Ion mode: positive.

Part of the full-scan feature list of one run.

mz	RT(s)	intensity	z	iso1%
741.213	262	1.0e2	-	-
575.171	262	6.6e1	-	-
772.262	262	3.7e1	-	-
443.288	264	9.4e1	1	25
102.012	265	4.4e1	-	-
799.331	268	1.1e2	-	-
421.009	268	8.8e1	-	-
452.031	268	6.4e1	-	-
558.176	268	5.1e1	-	-
130.064	268	1.6e2	1	12
400.117	268	9.5e1	-	-
205.041	268	8.5e1	-	-
206.049	268	6.9e1	-	-
177.050	268	6.6e1	-	-
534.991	268	4.8e1	-	-
207.057	268	3.2e1	-	-
401.108	269	3.9e1	-	-
111.985	271	3.6e1	-	-
741.224	272	4.4e1	-	-
440.102	272	9.2e1	-	-
411.145	273	4.1e1	-	-
225.144	273	9.3e1	-	-
165.126	273	5.7e1	-	-
189.127	273	4.7e1	-	-
154.986	274	3.6e1	-	-
102.014	275	5.1e1	-	-
528.050	276	1.1e2	-	-
287.050	276	4.3e1	-	-
633.083	276	4.0e1	1	43
674.106	277	7.6e1	1	41
632.069	277	9.8e1	-	-
1211.247	277	3.9e1	-	-
111.984	278	3.4e1	-	-
186.955	279	7.5e1	-	-
206.079	279	3.3e1	-	-
503.180	280	6.3e1	1	27
154.986	281	4.0e1	-	-
219.101	281	4.8e1	-	-
102.011	283	5.0e1	-	-
783.289	284	3.7e1	-	-
512.195	284	3.3e1	-	-
111.018	284	6.3e1	-	-
154.990	286	3.4e1	-	-
128.950	287	7.5e1	-	-
441.124	287	5.6e1	-	-
436.172	288	3.3e1	-	-
188.109	288	3.1e1	-	-
102.010	291	3.2e1	-	-
350.002	293	1.3e2	-	-
512.196	293	1.2e2	-	-
435.022	293	6.5e1	-	-
601.054	293	6.0e1	-	-
679.142	294	1.6e2	1	57
681.152	294	1.3e2	-	-
363.063	294	1.1e2	1	18
1414.225	294	1.0e2	-	-
1059.137	294	1.0e2	1	57
531.109	294	6.7e1	-	-
1083.148	294	6.3e1	-	-
545.118	294	6.2e1	1	38
720.114	294	5.6e1	-	-
589.102	294	5.5e1	-	-
733.077	294	5.4e1	-	-
663.105	294	5.2e1	-	-
207.290	294	4.7e1	-	-
743.070	294	4.1e1	-	-
1085.155	294	3.6e1	-	-
696.152	294	3.6e1	-	-
357.080	294	3.3e1	-	-
517.123	294	1.4e2	-	-
392.038	294	1.4e2	-	-
633.100	294	1.4e2	-	-
1385.276	294	1.3e2	1	57
719.102	294	1.1e2	-	-
987.189	294	1.0e2	-	-
527.099	294	9.4e1	-	-
1073.149	294	7.7e1	-	-
327.070	294	6.4e1	-	-
413.005	294	6.1e1	-	-
359.111	294	5.6e1	-	-
331.110	294	5.4e1	-	-
147.043	294	4.4e1	-	-
391.060	294	4.2e1	-	-
1039.243	294	4.2e1	-	-
367.012	294	4.1e1	-	-
383.097	295	1.0e2	-	-
700.143	295	9.0e1	-	-
327.064	295	6.7e1	-	-
412.005	295	6.3e1	-	-
665.124	295	5.5e1	-	-
814.155	295	5.4e1	-	-
355.059	295	5.2e1	-	-
351.007	295	7.1e1	-	-
251.181	295	5.5e1	-	-
257.100	295	4.8e1	-	-
179.068	295	4.7e1	-	-
464.198	295	4.7e1	-	-
440.003	295	3.7e1	-	-
809.301	295	3.6e1	-	-
441.129	296	1.4e2	1	27
450.189	296	9.3e1	-	-
457.108	296	6.3e1	-	-
251.185	296	5.5e1	-	-
365.160	297	4.2e1	-	-
561.145	298	6.8e1	1	33
719.086	298	7.3e1	-	-
699.192	298	5.0e1	1	35
436.016	299	1.5e2	-	-
703.141	299	7.6e1	-	-
335.154	299	5.6e1	-	-
353.162	299	4.6e1	-	-
326.055	299	4.2e1	-	-
386.137	299	3.5e1	-	-
365.039	299	1.2e2	-	-
339.067	299	9.3e1	-	-
393.999	299	7.0e1	-	-
529.023	299	5.2e1	-	-
733.077	299	5.0e1	-	-
738.068	300	3.6e1	-	-
154.986	302	4.3e1	-	-
102.015	302	4.2e1	-	-
176.110	303	3.7e1	-	-
182.188	304	8.3e1	-	-
335.051	306	3.6e1	-	-
559.187	306	3.2e1	-	-
158.000	307	1.1e2	-	-
612.106	307	3.3e1	-	-
207.135	307	3.2e1	-	-
111.983	309	3.4e1	-	-
130.006	312	6.8e1	-	-
237.107	312	5.8e1	-	-
437.054	313	5.1e1	-	-
188.108	313	3.7e1	-	-
518.018	313	3.4e1	-	-
222.095	313	7.9e1	-	-
400.137	314	3.8e1	-	-
154.989	318	3.7e1	-	-
237.109	320	7.2e1	-	-
839.318	320	8.3e1	1	49
823.324	320	4.4e1	-	-
102.012	321	5.6e1	-	-
112.014	321	3.8e1	-	-
647.114	322	3.6e1	-	-
631.141	324	3.7e1	-	-
502.161	325	7.3e1	-	-
592.168	325	1.5e2	1	50
207.062	325	1.1e2	-	-
610.203	325	8.3e1	-	-
467.085	325	4.2e1	-	-
1207.342	325	3.9e1	-	-
441.049	325	3.3e1	-	-
1216.391	325	3.2e1	-	-
624.218	326	7.5e1	-	-
692.097	326	4.5e1	-	-
638.227	327	3.4e1	-	-
557.152	327	4.4e1	-	-
154.990	336	4.4e1	-	-
154.987	338	4.1e1	-	-
149.949	338	3.3e1	-	-
576.176	342	5.3e1	-	-
666.278	342	3.2e1	1	30
603.272	343	9.6e1	-	-
202.123	343	6.8e1	-	-
207.154	343	4.3e1	-	-
693.095	343	3.2e1	-	-
351.101	344	1.7e2	-	-
617.136	344	1.0e2	-	-
141.957	344	7.5e1	-	-
615.156	344	6.2e1	1	41
309.223	344	6.1e1	-	-
646.091	345	1.1e2	-	-
647.096	345	7.8e1	1	47
777.323	345	5.7e1	-	-
610.194	345	5.2e1	-	-
1202.392	345	4.4e1	-	-
592.167	345	1.7e2	1	56
809.313	345	6.7e1	1	41
624.211	345	6.4e1	-	-
576.166	345	6.0e1	-	-
631.134	346	4.4e1	-	-
368.104	346	3.6e1	-	-
111.984	347	3.8e1	-	-
457.202	348	3.7e1	-	-
102.011	351	5.1e1	-	-
149.952	351	3.7e1	-	-
236.109	355	1.3e2	-	-
398.158	355	5.5e1	1	24
853.339	355	3.3e1	-	-
252.102	355	5.7e1	-	-
451.069	355	4.8e1	-	-
837.338	355	4.1e1	1	58
575.170	356	6.0e1	-	-
414.150	356	4.9e1	-	-
202.122	356	4.5e1	-	-
532.034	356	3.2e1	-	-
158.000	357	1.2e2	-	-
252.107	357	5.7e1	-	-
111.980	357	4.0e1	-	-
635.259	357	3.9e1	-	-
149.950	357	3.8e1	-	-
128.950	362	8.6e1	-	-
149.954	362	4.2e1	-	-
325.101	362	4.1e1	-	-
369.110	363	1.6e2	-	-
154.989	367	4.9e1	-	-
575.167	371	1.3e2	-	-
207.064	371	5.0e1	-	-
154.984	374	4.6e1	-	-
111.982	375	4.2e1	-	-
576.173	376	4.7e1	-	-
207.060	377	5.3e1	-	-
110.016	377	4.3e1	-	-
543.197	381	1.2e2	1	23
525.185	381	6.8e1	-	-
596.121	381	3.2e1	-	-
596.107	382	3.2e1	-	-
544.205	383	3.5e1	-	-
191.140	383	3.3e1	-	-
693.265	383	3.8e1	1	42
693.274	386	3.2e1	-	-
130.965	390	9.9e1	-	-
102.012	390	5.1e1	-	-
182.983	394	3.6e1	-	-
111.985	395	4.1e1	-	-
141.957	405	7.0e1	-	-
154.985	405	4.7e1	-	-
186.954	410	9.1e1	-	-
111.985	410	3.4e1	-	-
154.988	411	3.6e1	-	-
130.006	415	7.9e1	-	-
111.981	418	4.8e1	-	-
149.952	421	5.8e1	-	-
154.988	423	3.9e1	-	-
159.961	424	3.2e1	-	-
169.977	424	3.3e1	-	-
141.958	427	7.4e1	-	-
154.985	428	4.6e1	-	-
111.980	428	4.3e1	-	-
202.047	432	4.2e1	-	-
159.964	433	3.1e1	-	-
163.037	434	3.4e1	-	-
149.952	437	5.7e1	-	-
154.986	438	4.0e1	-	-
169.975	438	3.8e1	-	-
186.954	440	8.8e1	-	-
182.974	441	3.4e1	-	-
111.983	445	4.0e1	-	-
141.957	447	6.5e1	-	-
159.963	454	3.2e1	-	-
128.950	455	9.0e1	-	-
154.987	455	4.8e1	-	-
186.954	456	9.6e1	-	-
130.006	459	8.4e1	-	-
143.038	460	3.2e1	-	-
151.951	460	3.2e1	-	-
130.965	464	1.2e2	-	-
141.957	468	6.8e1	-	-
111.982	469	3.8e1	-	-
102.012	471	4.7e1	-	-
110.017	472	3.7e1	-	-
169.974	475	3.5e1	-	-
158.002	476	1.2e2	-	-
482.212	477	3.5e1	-	-
482.223	480	4.3e1	-	-
111.983	483	4.2e1	-	-
171.988	485	3.3e1	-	-
228.194	488	3.7e1	-	-
141.958	489	6.7e1	-	-
169.975	490	3.1e1	-	-
151.949	490	3.1e1	-	-
154.987	491	4.9e1	-	-
149.951	492	6.1e1	-	-
228.191	493	4.8e1	-	-
154.988	500	4.8e1	-	-
153.950	500	3.2e1	-	-
159.963	502	3.3e1	-	-
139.988	504	3.2e1	-	-
102.012	507	4.2e1	-	-
186.955	508	9.6e1	-	-
171.985	510	3.3e1	-	-
110.016	512	5.4e1	-	-
169.976	514	3.5e1	-	-
128.950	515	1.0e2	-	-
151.949	515	3.5e1	-	-
154.984	516	5.0e1	-	-
154.989	517	5.1e1	-	-
110.016	520	5.3e1	-	-
149.954	525	5.5e1	-	-
154.987	525	4.1e1	-	-
159.963	525	3.4e1	-	-
675.254	531	4.3e1	-	-
154.987	531	3.9e1	-	-
171.987	531	3.6e1	-	-
141.955	532	5.4e1	-	-
139.985	533	3.5e1	-	-
159.964	534	3.1e1	-	-
425.130	535	4.4e1	1	37
486.085	535	6.5e1	-	-
267.119	536	1.0e2	1	23
121.063	536	9.7e1	-	-
790.369	536	7.5e1	1	71
369.165	536	5.5e1	-	-
281.097	536	4.8e1	-	-
488.253	536	3.9e1	-	-
105.068	537	1.5e2	-	-
409.156	537	7.4e1	-	-
474.241	537	1.1e2	-	-
466.213	537	7.0e1	-	-
487.092	537	4.1e1	-	-
432.233	538	1.0e2	1	31
111.982	538	4.3e1	-	-
474.238	539	9.3e1	-	-
151.950	539	3.6e1	-	-
267.115	539	7.2e1	-	-
169.975	540	3.3e1	-	-
432.227	541	8.9e1	-	-
102.012	541	5.0e1	-	-
425.130	543	4.6e1	-	-
419.223	544	6.2e1	-	-
169.974	544	3.1e1	-	-
151.951	545	3.6e1	-	-
389.181	545	4.9e1	-	-
186.954	546	9.0e1	-	-
141.956	546	6.7e1	-	-
432.228	547	8.1e1	-	-
409.150	547	6.5e1	-	-
141.960	547	6.5e1	-	-
425.129	548	3.7e1	-	-
159.960	549	3.2e1	-	-
111.983	549	3.6e1	-	-
141.957	553	5.8e1	-	-
151.948	553	4.2e1	-	-
153.951	553	3.3e1	-	-
154.986	553	4.5e1	-	-
466.214	556	3.3e1	-	-
242.280	557	8.4e1	-	-
130.007	558	7.9e1	-	-
154.988	558	3.4e1	-	-
419.221	562	6.0e1	1	24
171.988	563	3.7e1	-	-
102.012	564	4.7e1	-	-
151.950	568	4.7e1	-	-
111.983	569	4.2e1	-	-
130.962	571	7.2e1	-	-
242.282	572	5.5e1	-	-
154.984	572	3.9e1	-	-
154.988	575	4.7e1	-	-
130.964	575	8.8e1	-	-
139.987	577	3.5e1	-	-
153.949	579	3.9e1	-	-
186.956	580	9.1e1	-	-
151.949	580	5.4e1	-	-
121.958	583	3.2e1	-	-
154.988	584	4.2e1	-	-
154.987	590	4.4e1	-	-
158.000	590	9.9e1	-	-
153.953	592	3.4e1	-	-
141.958	594	6.5e1	-	-
182.970	595	4.3e1	-	-
139.986	597	3.4e1	-	-
184.981	597	3.2e1	-	-
153.947	598	4.4e1	-	-
111.983	598	3.9e1	-	-
128.951	599	6.6e1	-	-
154.984	599	4.2e1	-	-
346.289	600	4.9e1	-	-
182.958	601	3.3e1	-	-
337.233	602	3.3e1	-	-
130.007	604	6.6e1	-	-
154.987	604	4.7e1	-	-
139.985	610	3.2e1	-	-
171.988	611	3.3e1	-	-
102.014	613	4.3e1	-	-
130.009	615	6.1e1	-	-
154.983	616	3.9e1	-	-
139.987	617	3.9e1	-	-
130.007	620	6.8e1	-	-
128.949	620	6.1e1	-	-
354.280	621	6.8e1	-	-
153.948	623	3.9e1	-	-
153.953	625	3.6e1	-	-
128.951	625	5.6e1	-	-
149.952	626	8.6e1	-	-
354.277	628	5.8e1	-	-
141.957	632	5.4e1	-	-
158.000	633	9.3e1	-	-
121.955	634	3.2e1	-	-
354.279	638	6.5e1	-	-
141.961	638	5.0e1	-	-
171.985	639	3.7e1	-	-
141.958	639	5.5e1	-	-
154.988	639	3.8e1	-	-
153.949	643	4.3e1	-	-
354.277	648	5.7e1	-	-
104.504	650	4.2e1	-	-
154.987	651	3.5e1	-	-
115.965	651	3.2e1	-	-
121.958	652	4.2e1	-	-
128.950	654	5.4e1	-	-
186.955	658	7.2e1	-	-
